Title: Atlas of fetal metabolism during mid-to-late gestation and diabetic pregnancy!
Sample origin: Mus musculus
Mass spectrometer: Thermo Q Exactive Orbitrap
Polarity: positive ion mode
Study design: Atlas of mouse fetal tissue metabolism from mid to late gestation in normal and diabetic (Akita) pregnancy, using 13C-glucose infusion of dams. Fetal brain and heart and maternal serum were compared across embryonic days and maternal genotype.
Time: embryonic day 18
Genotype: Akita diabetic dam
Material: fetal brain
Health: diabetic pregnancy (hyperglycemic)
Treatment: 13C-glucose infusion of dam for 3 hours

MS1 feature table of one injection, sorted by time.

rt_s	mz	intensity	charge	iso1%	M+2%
1097	358.9168	1.2e5	1	5	-
1097	402.8807	1.1e5	1	5	-
1097	800.8088	9.4e4	1	14	-
1097	464.8808	7.3e4	-	-	-
1097	380.8729	7.2e4	-	-	-
1097	884.7909	7.1e4	1	18	-
1097	570.8445	6.8e4	1	8	-
1097	610.8629	6.6e4	-	-	-
1097	140.9710	5.9e4	-	-	-
1097	968.7732	4.7e4	-	-	-
1097	758.8177	4.6e4	1	19	-
1097	705.8357	4.5e4	-	-	-
1097	842.7999	4.4e4	-	-	-
1097	778.8268	3.9e4	-	-	-
1097	442.8989	3.8e4	-	-	-
1097	676.8082	3.7e4	-	-	-
1097	822.7908	3.3e4	-	-	-
1097	769.8083	3.3e4	-	-	-
1097	747.8269	3.1e4	-	-	-
1097	128.9364	3.0e4	-	-	-
1097	508.8447	2.9e4	-	-	-
1097	811.7995	2.8e4	-	-	-
1097	853.7905	2.7e4	-	-	-
1097	601.8445	2.7e4	-	-	-
1097	789.8178	2.7e4	-	-	-
1097	579.8628	2.4e4	-	-	-
1097	614.8097	2.3e4	-	-	-
1097	212.0326	2.0e4	-	-	-
1097	862.8094	1.8e4	-	-	-
1097	760.7907	1.8e4	-	-	-
1097	873.8002	1.7e4	-	-	-
1097	358.8911	1.7e4	-	-	-
1097	946.7918	1.6e4	-	-	-
1097	612.8352	1.5e4	-	-	-
1097	782.7734	1.5e4	-	-	-
1097	915.7920	1.5e4	-	-	-
1097	990.7547	1.4e4	-	-	-
1097	168.9217	1.3e4	-	-	-
1097	759.3190	1.2e4	2	74	-
1097	664.3463	1.2e4	-	-	-
1097	168.9377	1.1e4	-	-	-
1097	168.9391	1.1e4	-	-	-
1097	665.8162	1.1e4	-	-	-
1097	717.3284	1.1e4	2	141	-
1097	927.2832	9.9e3	-	-	-
1097	928.7533	9.4e3	-	-	-
1097	675.3373	9.2e3	-	-	-
1097	770.3109	9.1e3	-	-	-
1097	168.9524	8.7e3	-	-	-
1097	804.7540	8.5e3	-	-	-
1097	581.8352	8.1e3	-	-	-
1097	118.0520	7.4e3	-	-	-
1097	885.2927	7.1e3	-	-	-
1097	749.7984	7.1e3	-	-	-
1097	938.2735	7.0e3	-	-	-
1097	678.7862	5.9e3	-	-	-
1097	539.8447	5.7e3	-	-	-
1097	70.3156	5.4e3	-	-	-
1101	212.9350	8.1e4	-	-	-
1101	252.9272	7.1e4	-	-	-
1101	142.0051	4.1e4	-	-	-
1101	105.0424	3.2e4	-	-	-
1101	208.9378	3.0e4	-	-	-
1101	228.9502	2.3e4	-	-	-
1101	147.9976	2.1e4	-	-	-
1101	184.9607	1.9e4	-	-	-
1101	530.8284	1.7e4	-	-	-
1101	143.9843	1.6e4	-	-	-
1101	257.0984	1.4e4	-	-	-
1101	537.8719	9.6e3	-	-	-
1101	104.0083	8.0e3	-	-	-
1101	720.7733	7.7e3	-	-	-
1101	854.2912	6.3e3	-	-	-
1104	128.9915	3.0e4	-	-	-
1104	682.8224	1.8e4	-	-	-
1104	766.8040	1.7e4	-	-	-
1104	724.8135	1.6e4	-	-	-
1104	640.8316	1.5e4	-	-	-
1104	169.0028	1.3e4	-	-	-
1104	629.8405	1.3e4	-	-	-
1104	777.7954	1.3e4	-	-	-
1104	713.8220	1.2e4	-	-	-
1104	693.8125	1.2e4	-	-	-
1104	598.8404	1.2e4	-	-	-
1104	934.7680	1.1e4	-	-	-
1104	892.7773	1.0e4	-	-	-
1104	128.9467	9.1e3	-	-	-
1104	903.7683	7.2e3	-	-	-
1104	118.0055	7.0e3	-	-	-
1104	128.9326	6.9e3	-	-	-
1108	732.8005	2.7e4	-	-	-
1108	816.7821	2.2e4	-	-	-
1108	670.8003	1.8e4	-	-	-
1108	671.8309	1.3e4	-	-	-
1111	250.8906	1.6e5	-	-	-
1111	312.8906	9.0e4	-	-	-
1111	290.8829	7.8e4	-	-	-
1111	334.8724	7.6e4	-	-	-
1111	542.8548	5.2e4	-	-	-
1111	396.8726	5.2e4	-	-	-
1111	356.8542	3.8e4	-	-	-
1111	648.8185	3.6e4	-	-	-
1111	564.8369	3.2e4	-	-	-
1111	374.8908	2.6e4	-	-	-
1111	418.8548	2.6e4	-	-	-
1111	396.8466	2.5e4	-	-	-
1111	502.8364	2.1e4	-	-	-
1111	480.8547	2.1e4	-	-	-
1111	626.8366	1.8e4	-	-	-
1111	710.8183	1.7e4	-	-	-
1111	586.8185	1.6e4	-	-	-
1111	84.9115	1.5e4	-	-	-
1111	458.8725	1.4e4	-	-	-
1111	252.8889	1.1e4	-	-	-
1114	558.8289	4.0e4	-	-	-
1114	290.9088	3.7e4	-	-	-
1114	228.9090	3.6e4	-	-	-
1114	412.8465	3.1e4	-	-	-
1114	186.9174	2.9e4	-	-	-
1114	372.8281	2.3e4	-	-	-
1114	268.9011	1.8e4	-	-	-
1114	144.9724	1.5e4	-	-	-
1114	144.9454	1.5e4	-	-	-
1114	224.9116	1.5e4	-	-	-
1114	222.9164	1.2e4	-	-	-
1114	112.9797	9.0e3	-	-	-
1118	266.8644	1.4e5	-	-	-
1118	328.8645	7.2e4	-	-	-
1118	350.8464	4.5e4	-	-	-
1118	306.8567	4.5e4	-	-	-
1118	574.8027	3.3e4	-	-	-
1118	268.8624	1.9e4	-	-	-
1118	390.8647	1.8e4	-	-	-
1118	388.8019	1.6e4	-	-	-
1121	202.8913	5.3e4	-	-	-
1121	306.8827	5.0e4	-	-	-
1121	80.9541	4.6e4	-	-	-
1121	590.7764	4.2e4	-	-	-
1121	322.8308	3.8e4	-	-	-
1121	366.8202	3.5e4	-	-	-
1121	428.8204	3.3e4	-	-	-
1121	628.7323	2.8e4	-	-	-
1121	160.8456	2.0e4	-	-	-
1121	272.0317	2.0e4	-	-	-
1121	490.8205	1.7e4	-	-	-
1121	404.7760	1.5e4	-	-	-
1121	144.9209	1.3e4	-	-	-
1121	466.7762	1.2e4	-	-	-
1121	124.9434	1.2e4	-	-	-
1121	228.0058	8.7e3	-	-	-
1121	284.8749	8.6e3	-	-	-
1125	282.8383	1.6e5	-	-	-
1125	122.9453	1.5e5	-	-	-
1125	344.8383	8.0e4	-	-	-
1125	444.7943	5.0e4	-	-	-
1125	160.9540	2.9e4	-	-	-
1125	406.8388	2.6e4	-	-	-
1125	544.7504	2.4e4	-	-	-
1125	728.6877	2.2e4	-	-	-
1125	160.8929	1.8e4	-	-	-
1125	346.8364	1.8e4	-	-	-
1125	446.7922	1.5e4	-	-	-
1125	690.7312	1.3e4	-	-	-
1125	482.7504	1.2e4	-	-	-
1125	178.9022	1.2e4	-	-	-
1125	278.0972	1.0e4	-	-	-
1125	766.6415	9.5e3	-	-	-
1125	630.7304	9.3e3	-	-	-
1125	930.5967	7.5e3	-	-	-
1125	866.5969	7.4e3	-	-	-
1125	566.7309	7.3e3	-	-	-
1125	167.1466	6.5e3	-	-	-
1128	244.8826	4.5e4	-	-	-
1128	382.7942	4.2e4	-	-	-
1128	644.7059	3.5e4	1	30	47
1128	160.9218	3.1e4	-	-	-
1128	94.9189	3.0e4	-	-	-
1128	506.7945	2.8e4	-	-	-
1128	94.9059	2.0e4	-	-	-
1128	608.7486	2.0e4	-	-	-
1128	706.7054	1.8e4	-	-	-
1128	806.6615	1.6e4	-	-	-
1128	928.5999	1.3e4	-	-	-
1128	582.7057	1.2e4	-	-	-
1128	733.6690	1.2e4	-	-	-
1128	250.0919	1.1e4	-	-	-
1128	546.7485	1.0e4	-	-	-
1128	384.7919	1.0e4	-	-	-
1128	695.6816	9.8e3	-	-	-
1128	710.6571	9.6e3	-	-	-
1128	200.9204	8.8e3	-	-	-
1128	626.7232	8.0e3	-	-	-
1128	508.7927	7.9e3	-	-	-
1128	246.8809	5.8e3	-	-	-
1132	322.8566	1.6e5	-	-	-
1132	460.7682	8.7e4	-	-	-
1132	262.8546	6.0e4	-	-	-
1132	176.8487	5.8e4	-	-	-
1132	398.7682	5.6e4	-	-	-
1132	362.8101	4.7e4	-	-	-
1132	606.7504	4.5e4	-	-	-
1132	176.8987	3.8e4	-	-	-
1132	176.8138	3.7e4	-	-	-
1132	284.8364	3.7e4	-	-	-
1132	324.8544	3.5e4	-	-	-
1132	176.8683	3.4e4	-	-	-
1132	338.8045	3.3e4	-	-	-
1132	354.7783	3.2e4	-	-	-
1132	94.9392	2.8e4	-	-	-
1132	744.6616	2.5e4	-	-	-
1132	94.9537	2.4e4	-	-	-
1132	421.1715	2.4e4	-	-	-
1132	164.8971	1.8e4	-	-	-
1132	400.7662	1.8e4	-	-	-
1132	746.6607	1.4e4	-	-	-
1132	176.8646	1.4e4	-	-	-
1132	176.9064	1.0e4	-	-	-
1132	684.6912	1.0e4	-	-	-
1132	682.6603	9.3e3	-	-	-
1132	436.7230	9.0e3	-	-	-
1132	220.8632	8.9e3	-	-	-
1132	633.7144	8.8e3	-	-	-
1132	591.7236	8.2e3	-	-	-
1132	708.7042	8.0e3	-	-	-
1132	78.9483	8.0e3	-	-	-
1132	808.6595	8.0e3	-	-	-
1132	81.0174	7.7e3	-	-	-
1132	764.6332	7.1e3	-	-	-
1132	568.7101	6.5e3	-	-	-
1132	795.6377	5.9e3	-	-	-
1135	376.7862	1.8e5	-	-	-
1135	360.8122	1.7e5	-	-	-
1135	314.7860	1.6e5	-	-	-
1135	238.8747	1.6e5	-	-	-
1135	140.9171	1.2e5	-	-	-
1135	218.8651	1.1e5	-	-	-
1135	438.7864	1.1e5	-	-	-
1135	79.9901	7.9e4	-	-	-
1135	378.7841	7.6e4	-	-	-
1135	476.7422	7.6e4	-	-	-
1135	622.7241	7.5e4	1	11	47
1135	180.8708	7.5e4	-	-	-
1135	300.8102	7.1e4	-	-	-
1135	234.8389	6.5e4	-	-	-
1135	422.8125	6.4e4	-	-	-
1135	638.6978	5.7e4	-	-	-
1135	522.7686	5.5e4	-	-	-
1135	316.7840	5.3e4	-	-	-
1135	538.7423	5.1e4	-	-	-
1135	240.8728	3.8e4	-	-	-
1135	212.0616	3.7e4	-	-	-
1135	440.7842	3.6e4	-	-	-
1135	560.7241	3.5e4	-	-	-
1135	172.9188	3.5e4	-	-	-
1135	462.7660	3.2e4	-	-	-
1135	478.7403	2.9e4	-	-	-
1135	414.7425	2.8e4	-	-	-
1135	722.6790	2.6e4	-	-	-
1135	124.0966	2.4e4	-	-	-
1135	738.6528	2.4e4	-	-	-
1135	524.7664	2.1e4	-	-	-
1135	576.6978	2.1e4	-	-	-
1135	222.9010	2.0e4	-	-	-
1135	370.7522	1.8e4	-	-	-
1135	280.8267	1.8e4	-	-	-
1135	424.8103	1.7e4	-	-	-
1135	98.9260	1.6e4	-	-	-
1135	860.5921	1.6e4	-	-	-
1135	356.7762	1.5e4	-	-	-
1135	273.0723	1.5e4	-	-	-
1135	250.0077	1.4e4	-	-	-
1135	678.6519	1.3e4	-	-	-
1135	198.8979	1.3e4	-	-	-
1135	416.7401	1.2e4	-	-	-
1135	498.7243	1.2e4	-	-	-
1135	862.5903	1.2e4	-	-	-
1135	249.9467	1.2e4	-	-	-
1135	578.6957	1.2e4	-	-	-
1135	380.7822	1.1e4	-	-	-
1135	240.8856	1.1e4	-	-	-
1135	178.8469	1.1e4	-	-	-
1135	726.6816	1.1e4	-	-	-
1135	740.6527	1.1e4	-	-	-
1135	734.6696	1.1e4	-	-	-
1135	702.6687	1.1e4	-	-	-
1135	650.6877	1.1e4	-	-	-
1135	824.6353	1.1e4	-	-	-
1135	784.6474	1.0e4	-	-	-
1135	81.9882	1.0e4	-	-	-
1135	143.9263	1.0e4	-	-	-
1135	700.6651	1.0e4	-	-	-
1135	960.5471	1.0e4	-	-	-
1135	602.7135	9.8e3	-	-	-
1135	840.6078	9.7e3	-	-	-
1135	803.6241	9.5e3	-	-	-
1135	340.8027	9.4e3	-	-	-
1135	792.6337	9.3e3	-	-	-
1135	318.7822	9.1e3	-	-	-
1135	302.8083	9.1e3	-	-	-
1135	694.6815	8.7e3	-	-	-
1135	350.0056	8.7e3	-	-	-
1135	351.0976	8.6e3	-	-	-
1135	826.6365	8.5e3	-	-	-
1135	342.8265	8.4e3	-	-	-
1135	698.6342	8.3e3	-	-	-
1135	372.7502	8.1e3	-	-	-
1135	962.5441	7.9e3	-	-	-
1135	619.6873	7.8e3	-	-	-
1135	118.0723	7.3e3	-	-	-
1135	250.1574	7.1e3	-	-	-
1135	592.7227	6.5e3	-	-	-
1135	653.6912	6.5e3	-	-	-
1139	288.0055	1.1e5	1	8	16
1139	243.9796	8.8e4	-	-	-
1139	277.0937	7.5e4	-	-	-
1139	198.9221	5.9e4	-	-	-
1139	232.0395	5.4e4	-	-	-
1139	660.6798	4.4e4	1	22	55
1139	176.9021	4.3e4	-	-	-
1139	176.9376	3.8e4	-	-	-
1139	640.6964	3.3e4	1	42	42
1139	94.9547	3.3e4	-	-	-
1139	137.9798	3.3e4	-	-	-
1139	94.9407	3.1e4	-	-	-
1139	760.6354	2.8e4	1	30	62
1139	160.9246	2.7e4	-	-	-
1139	160.9556	2.4e4	-	-	-
1139	153.9572	2.3e4	-	-	-
1139	676.6537	2.2e4	-	-	-
1139	540.7403	2.0e4	-	-	-
1139	160.9081	1.9e4	-	-	-
1139	157.9791	1.8e4	-	-	-
1139	844.6178	1.8e4	1	40	51
1139	562.7223	1.6e4	-	-	-
1139	838.6092	1.5e4	-	-	-
1139	245.9780	1.5e4	-	-	-
1139	89.0688	1.4e4	-	-	-
1139	260.8980	1.4e4	-	-	-
1139	692.6794	1.3e4	-	-	-
1139	944.5749	1.3e4	-	-	-
1139	724.6785	1.3e4	-	-	-
1139	598.6791	1.3e4	-	-	-
1139	782.6162	1.3e4	-	-	-
1139	176.8427	1.3e4	-	-	-
1139	112.9311	1.3e4	-	-	-
1139	776.6093	1.2e4	-	-	-
1139	703.6692	1.2e4	-	-	-
1139	798.5906	1.2e4	-	-	-
1139	742.6559	1.2e4	-	-	-
1139	683.6920	1.2e4	-	-	-
1139	610.7015	1.1e4	-	-	-
1139	946.5711	1.0e4	-	-	-
1139	611.7014	1.0e4	-	-	-
1139	178.9365	9.0e3	-	-	-
1139	882.5720	8.6e3	-	-	-
1139	778.6070	8.6e3	-	-	-
1139	159.9582	8.5e3	-	-	-
1139	279.0918	8.4e3	-	-	-
1139	154.9174	8.1e3	-	-	-
1139	898.5462	7.9e3	-	-	-
1139	800.5876	7.5e3	-	-	-
1139	753.6461	7.3e3	-	-	-
1139	160.8729	7.3e3	-	-	-
1139	133.9791	7.1e3	-	-	-
1139	174.9169	6.9e3	-	-	-
1139	139.9775	6.6e3	-	-	-
1142	213.0935	2.2e4	-	-	-
1142	822.6362	1.7e4	-	-	-
1142	691.6797	1.2e4	-	-	-
1142	420.7504	1.2e4	-	-	-
1142	250.1545	1.1e4	-	-	-
1142	741.6572	8.8e3	-	-	-
1142	180.9853	7.5e3	-	-	-
1142	668.6647	6.5e3	-	-	-
1142	618.6885	6.4e3	-	-	-
1142	791.6357	5.9e3	-	-	-
1142	84.0811	5.5e3	-	-	-
1146	351.1299	7.9e3	-	-	-
1146	599.7106	5.3e3	-	-	-
1156	212.1289	4.2e4	-	-	-
1156	99.0554	4.6e3	-	-	-
1163	198.0063	4.9e3	-	-	-
1166	500.6995	4.9e3	-	-	-
1166	88.0581	4.1e3	-	-	-
1170	212.1769	5.5e4	-	-	-
1170	128.0703	5.5e3	-	-	-
1170	280.8432	4.9e3	-	-	-
1173	254.8640	2.4e4	-	-	-
1173	372.7766	1.1e4	-	-	-
1173	256.8617	5.7e3	-	-	-
1173	188.0912	5.1e3	-	-	-
1177	336.8091	1.8e4	-	-	-
1177	418.7542	1.1e4	-	-	-
1177	292.8291	6.1e3	-	-	-
1177	536.6666	5.7e3	-	-	-
1177	376.8007	4.6e3	-	-	-
1180	234.8645	2.0e4	-	-	-
1180	290.8309	1.4e4	-	-	-
1180	332.7874	1.3e4	-	-	-
1180	454.7227	1.1e4	-	-	-
